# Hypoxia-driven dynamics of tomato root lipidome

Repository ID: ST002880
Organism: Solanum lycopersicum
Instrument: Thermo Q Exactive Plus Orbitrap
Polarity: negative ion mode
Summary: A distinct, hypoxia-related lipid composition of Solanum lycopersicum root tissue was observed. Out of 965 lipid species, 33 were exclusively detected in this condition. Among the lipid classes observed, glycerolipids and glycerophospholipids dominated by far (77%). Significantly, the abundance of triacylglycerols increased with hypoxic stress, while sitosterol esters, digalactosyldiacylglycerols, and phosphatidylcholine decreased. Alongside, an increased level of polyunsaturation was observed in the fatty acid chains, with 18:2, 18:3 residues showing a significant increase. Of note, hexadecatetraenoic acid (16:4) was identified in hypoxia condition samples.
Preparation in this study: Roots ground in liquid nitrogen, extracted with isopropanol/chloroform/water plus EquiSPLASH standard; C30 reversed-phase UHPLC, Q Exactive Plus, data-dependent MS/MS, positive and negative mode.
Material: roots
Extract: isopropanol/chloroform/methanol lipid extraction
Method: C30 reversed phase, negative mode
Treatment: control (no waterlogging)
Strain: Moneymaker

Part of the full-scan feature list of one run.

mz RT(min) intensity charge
113.0227 8.83 1.4e5 -
179.8914 8.83 8.3e4 -
241.9134 8.83 6.5e4 -
213.9181 8.83 8.6e4 -
119.9230 8.83 7.4e4 -
115.8797 8.83 5.7e4 -
115.8786 8.89 7.0e4 -
100.9245 8.90 3.2e5 -
213.9101 8.90 1.1e5 -
114.9327 8.91 2.9e5 -
117.9177 8.91 2.9e5 -
118.9245 8.92 4.4e5 -
144.9282 8.93 6.4e4 -
100.9245 8.94 3.2e5 -
113.0231 8.94 1.4e5 -
112.9802 8.94 1.2e5 -
115.9598 8.94 7.0e4 -
144.9787 8.94 6.1e4 -
607.4217 8.95 1.3e5 -
133.9223 8.96 3.9e5 -
117.9177 8.96 3.1e5 -
146.9223 8.96 1.1e5 1
162.8924 8.97 7.2e4 -
115.9595 8.98 6.6e4 -
100.9245 8.99 3.6e5 -
131.9144 9.00 3.5e5 -
112.9459 9.00 1.3e5 -
112.9803 9.00 1.3e5 -
115.8796 9.00 7.2e4 -
115.9152 9.00 6.8e4 -
112.9448 9.03 1.2e5 -
144.9280 9.03 7.4e4 -
115.9245 9.03 7.0e4 -
115.8783 9.03 6.4e4 -
112.9806 9.04 1.3e5 -
118.9314 9.04 6.6e4 -
100.9245 9.04 3.4e5 -
138.0184 9.04 1.2e5 -
115.9233 9.06 6.5e4 -
113.0231 9.08 1.4e5 -
765.4714 9.08 7.3e4 1
100.9245 9.08 3.1e5 -
112.9460 9.10 1.1e5 -
115.8796 9.10 6.5e4 -
118.9351 9.10 8.7e4 -
115.9233 9.10 6.4e4 -
115.9594 9.12 7.2e4 -
115.9151 9.12 6.4e4 -
144.9781 9.12 6.3e4 -
796.5136 9.13 6.6e4 -
100.9245 9.14 3.3e5 -
114.9327 9.14 3.2e5 -
117.9177 9.16 3.1e5 -
160.9728 9.16 2.4e5 -
130.9277 9.16 1.9e5 -
103.0386 9.18 9.6e4 -
620.4249 9.18 8.6e4 -
115.9237 9.19 7.1e4 -
144.9282 9.19 6.3e4 -
115.8796 9.19 6.1e4 -
619.4216 9.20 2.0e5 -
112.9799 9.20 1.1e5 -
133.9223 9.21 3.9e5 -
100.9245 9.21 3.2e5 -
113.0223 9.21 1.3e5 -
137.0232 9.21 8.4e4 -
117.9177 9.22 2.8e5 -
115.8784 9.22 6.7e4 -
144.8661 9.23 6.1e4 -
115.9149 9.23 6.0e4 -
115.9601 9.25 6.6e4 1
117.9177 9.26 2.7e5 -
112.9803 9.26 1.3e5 -
112.9463 9.26 1.1e5 -
115.9153 9.26 6.5e4 -
113.0231 9.28 1.6e5 -
112.9803 9.28 1.5e5 -
859.4825 9.29 6.1e4 1
113.9875 9.32 4.5e5 -
112.9450 9.32 1.4e5 -
803.1970 9.34 2.1e5 1
158.9897 9.35 9.6e4 -
112.9803 9.35 1.3e5 -
112.9459 9.38 1.3e5 -
633.4373 9.38 1.2e5 1
112.9802 9.39 1.4e5 -
112.9449 9.40 1.3e5 -
113.9875 9.42 4.4e5 -
113.0228 9.43 1.7e5 -
638.4401 9.43 1.3e5 1
100.9245 9.44 2.0e5 -
112.9459 9.46 1.3e5 -
113.0229 9.48 1.5e5 -
146.9223 9.48 1.3e5 -
825.5385 9.48 1.1e5 -
248.9602 9.49 1.1e5 -
839.4983 9.52 2.4e5 1
817.4875 9.54 1.5e5 1
112.9805 9.54 1.2e5 -
157.0495 9.56 6.2e4 -
109.0663 9.58 1.1e5 -
109.1778 9.58 5.8e4 -
100.9245 9.62 2.2e5 -
113.9248 9.63 3.4e5 -
133.9223 9.64 2.8e5 -
608.3936 9.64 8.2e4 1
112.9457 9.65 1.1e5 -
112.9805 9.66 1.2e5 -
112.9808 9.66 9.4e4 -
100.9245 9.68 2.6e5 -
138.0184 9.68 1.1e5 1
691.4343 9.68 9.4e4 -
113.0238 9.68 9.2e4 -
103.0386 9.69 1.1e5 -
113.9248 9.70 4.0e5 -
621.4372 9.70 2.9e5 1
220.8769 9.70 1.9e5 -
224.8798 9.70 1.2e5 -
221.8783 9.70 1.2e5 -
838.4333 9.70 5.7e4 -
219.8781 9.71 1.7e5 -
780.4823 9.71 6.0e4 1
259.9006 9.71 1.2e5 -
190.8875 9.71 8.1e4 -
142.9278 9.72 4.3e5 -
134.8934 9.72 3.5e5 -
100.9245 9.72 2.9e5 -
222.8777 9.72 2.8e5 -
117.9177 9.72 2.4e5 -
216.8791 9.72 1.9e5 -
218.8774 9.72 1.0e5 -
136.8904 9.72 1.0e5 -
160.9173 9.72 1.0e5 -
806.4975 9.74 1.1e5 1
113.0228 9.77 1.6e5 -
817.4870 9.77 8.1e4 -
112.9874 9.78 1.3e5 -
100.9245 9.80 2.9e5 -
156.9799 9.81 4.2e5 -
133.9223 9.81 3.4e5 -
117.9177 9.81 2.4e5 -
159.9778 9.81 2.4e5 -
160.9782 9.81 8.8e4 -
194.0815 9.81 7.2e4 -
689.4247 9.81 6.0e4 -
810.5294 9.82 1.1e5 1
113.9875 9.84 4.8e5 -
115.9236 9.84 6.4e4 -
113.0227 9.85 1.8e5 -
114.9885 9.85 1.0e5 -
160.9728 9.86 2.3e5 1
144.9282 9.86 5.8e4 -
133.9223 9.87 3.5e5 -
145.0495 9.87 1.7e5 -
112.9800 9.87 1.4e5 -
789.5160 9.87 1.1e5 1
115.9150 9.87 5.8e4 -
112.9457 9.88 1.3e5 -
100.9245 9.90 3.3e5 1
117.9177 9.90 2.8e5 -
342.8550 9.90 1.1e5 -
241.9134 9.91 6.9e4 -
114.9327 9.92 2.7e5 -
210.9159 9.92 7.9e4 -
144.9161 9.92 7.1e4 -
772.5137 9.94 1.8e5 1
112.9801 9.94 1.4e5 -
113.0235 9.94 1.3e5 -
213.9180 9.94 9.1e4 -
160.9344 9.94 8.3e4 -
163.8963 9.94 6.6e4 -
179.8914 9.95 6.3e4 -
117.9177 9.96 3.0e5 -
160.8916 9.97 5.8e4 -
257.9085 9.98 2.6e5 -
200.8581 9.98 2.2e5 -
144.9277 9.98 6.1e4 -
729.4717 9.99 7.9e4 -
115.8798 9.99 6.1e4 -
258.9007 10.01 4.8e5 -
100.9245 10.01 3.1e5 -
259.9006 10.01 1.2e5 -
146.9223 10.01 9.2e4 -
805.4871 10.01 7.7e4 1
767.4871 10.01 3.5e5 1
303.8985 10.01 3.3e5 -
101.9227 10.01 1.0e5 -
256.9061 10.01 5.9e4 -
113.9248 10.03 4.9e5 -
133.9223 10.03 3.8e5 1
119.9230 10.03 8.1e4 -
144.9794 10.03 6.0e4 -
213.9101 10.03 1.3e5 1
134.9206 10.03 1.0e5 -
163.9208 10.03 7.1e4 -
206.8826 10.03 6.4e4 -
117.9238 10.04 1.0e5 -
102.9305 10.04 7.2e4 -
162.8924 10.04 8.8e4 -
146.9301 10.05 6.2e4 -
